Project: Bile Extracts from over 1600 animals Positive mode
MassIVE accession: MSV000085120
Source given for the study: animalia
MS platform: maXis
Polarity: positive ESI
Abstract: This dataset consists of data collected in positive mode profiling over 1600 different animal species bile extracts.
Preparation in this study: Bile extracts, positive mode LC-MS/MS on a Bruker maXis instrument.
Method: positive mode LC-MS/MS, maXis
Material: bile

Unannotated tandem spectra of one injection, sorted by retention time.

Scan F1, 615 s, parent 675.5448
mz,intensity
223.127,19
291.196,26
319.232,9
327.224,13
391.278,100
392.281,23
419.312,27
420.311,8
673.536,31
675.542,54

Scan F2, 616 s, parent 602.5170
mz,intensity
272.197,5
290.211,4
315.225,3
316.229,5
317.228,3
318.240,100
319.244,27
320.243,4
336.253,9
347.256,5

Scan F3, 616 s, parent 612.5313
mz,intensity
264.267,3
308.293,6
327.227,11
328.232,4
330.252,5
330.278,5
333.238,4
609.477,4
610.488,3
612.530,100

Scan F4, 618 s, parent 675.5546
mz,intensity
223.130,18
224.134,2
291.192,38
292.198,5
391.280,100
392.283,25
393.284,3
419.314,3
673.535,5
675.554,32

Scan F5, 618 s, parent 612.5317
mz,intensity
264.265,3
308.294,6
325.212,7
326.219,4
327.228,7
330.268,4
353.249,6
609.490,3
610.488,4
612.532,100

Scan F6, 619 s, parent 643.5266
mz,intensity
345.232,9
347.255,20
348.252,5
359.249,6
360.281,13
361.242,8
361.293,11
641.461,6
641.514,28
643.521,100

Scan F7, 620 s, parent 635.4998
mz,intensity
327.230,7
331.263,8
347.255,4
349.269,31
350.279,8
353.244,45
354.239,8
632.526,14
633.408,4
633.542,100

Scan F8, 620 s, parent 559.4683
mz,intensity
264.263,6
303.226,100
304.206,9
304.234,30
331.195,6
331.256,77
332.262,15
510.457,7
540.474,7
559.465,40

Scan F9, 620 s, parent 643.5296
mz,intensity
335.266,7
347.254,12
358.266,5
359.241,5
360.278,18
361.278,16
363.266,8
641.493,16
641.536,13
643.525,100

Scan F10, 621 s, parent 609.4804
mz,intensity
264.266,35
325.214,68
326.212,28
327.225,100
328.233,36
329.242,71
353.239,66
606.514,61
607.470,87
609.483,78

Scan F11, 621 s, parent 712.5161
mz,intensity
327.225,4
430.337,3
431.319,5
433.314,3
643.524,100
644.527,40
645.533,12
709.579,3
710.554,4
710.756,4

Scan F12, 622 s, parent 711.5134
mz,intensity
161.134,5
369.357,4
430.318,6
643.524,100
644.532,42
645.547,11
676.563,4
707.605,4
708.557,9
709.577,6

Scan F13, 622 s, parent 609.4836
mz,intensity
303.228,26
325.209,75
326.213,21
327.227,61
329.239,37
331.258,100
353.246,65
354.252,22
607.468,49
609.483,42

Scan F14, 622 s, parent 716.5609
mz,intensity
431.327,13
432.311,6
644.529,17
645.509,16
646.543,7
713.549,8
713.601,8
714.546,11
714.607,10
716.560,100

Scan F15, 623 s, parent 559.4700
mz,intensity
95.088,4
217.196,2
235.187,2
264.274,2
279.223,7
303.228,100
304.231,23
305.242,4
331.257,14
557.420,3

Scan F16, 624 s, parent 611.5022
mz,intensity
303.228,19
325.210,10
327.224,6
329.241,10
331.160,3
331.259,100
332.264,24
353.242,6
609.482,4
611.499,22

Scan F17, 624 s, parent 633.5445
mz,intensity
327.228,7
347.257,39
348.255,11
349.269,32
350.272,7
353.243,29
354.233,6
630.519,7
631.527,52
633.544,100

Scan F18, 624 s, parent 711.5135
mz,intensity
405.286,9
427.321,6
430.324,8
643.532,100
644.432,7
644.535,50
645.542,8
708.578,11
709.570,9
709.614,6

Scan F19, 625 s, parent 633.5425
mz,intensity
327.234,3
347.255,49
348.256,11
349.271,25
350.273,7
353.245,18
354.248,4
630.526,4
631.526,64
633.544,100

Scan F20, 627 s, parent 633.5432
mz,intensity
345.237,3
347.255,73
348.257,18
349.269,31
350.273,7
353.242,10
354.249,3
630.514,3
631.525,100
633.541,95

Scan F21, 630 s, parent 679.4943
mz,intensity
223.129,18
325.210,41
329.241,100
330.247,17
331.252,25
333.274,16
391.277,23
392.286,15
676.559,15
677.545,14

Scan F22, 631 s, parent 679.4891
mz,intensity
223.130,11
325.208,28
329.241,100
330.244,16
331.263,18
333.276,14
391.277,8
392.278,10
676.547,9
677.522,9

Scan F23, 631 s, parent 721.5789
mz,intensity
303.217,14
329.240,45
331.266,12
351.209,11
353.227,100
354.237,18
369.337,11
674.554,21
718.582,21
719.564,29

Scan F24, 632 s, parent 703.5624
mz,intensity
184.071,75
417.297,21
419.312,23
421.309,46
422.309,23
633.544,52
634.541,23
674.549,18
701.563,51
703.564,100

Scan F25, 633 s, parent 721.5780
mz,intensity
329.235,29
330.238,9
331.267,10
353.229,100
354.234,24
355.238,11
369.346,10
718.563,14
719.551,28
721.573,100

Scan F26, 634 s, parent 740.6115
mz,intensity
325.207,5
329.245,4
432.342,100
433.346,31
434.314,4
434.357,7
672.588,5
737.571,8
738.589,6
740.612,14

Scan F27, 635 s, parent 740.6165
mz,intensity
325.200,4
432.341,100
433.341,24
434.344,4
446.360,3
460.378,3
672.597,5
737.547,5
738.570,8
740.607,12

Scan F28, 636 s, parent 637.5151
mz,intensity
325.204,27
329.239,62
330.247,22
331.256,100
353.242,21
355.260,95
356.261,27
357.269,25
634.542,58
635.551,36

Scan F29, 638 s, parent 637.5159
mz,intensity
329.244,50
331.259,67
332.268,16
353.241,19
355.258,100
356.250,18
356.270,20
357.271,17
634.544,31
637.508,22

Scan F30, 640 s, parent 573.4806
mz,intensity
264.266,16
279.229,5
282.273,7
303.221,6
317.241,100
318.250,33
319.250,4
331.252,29
332.260,7
573.482,28
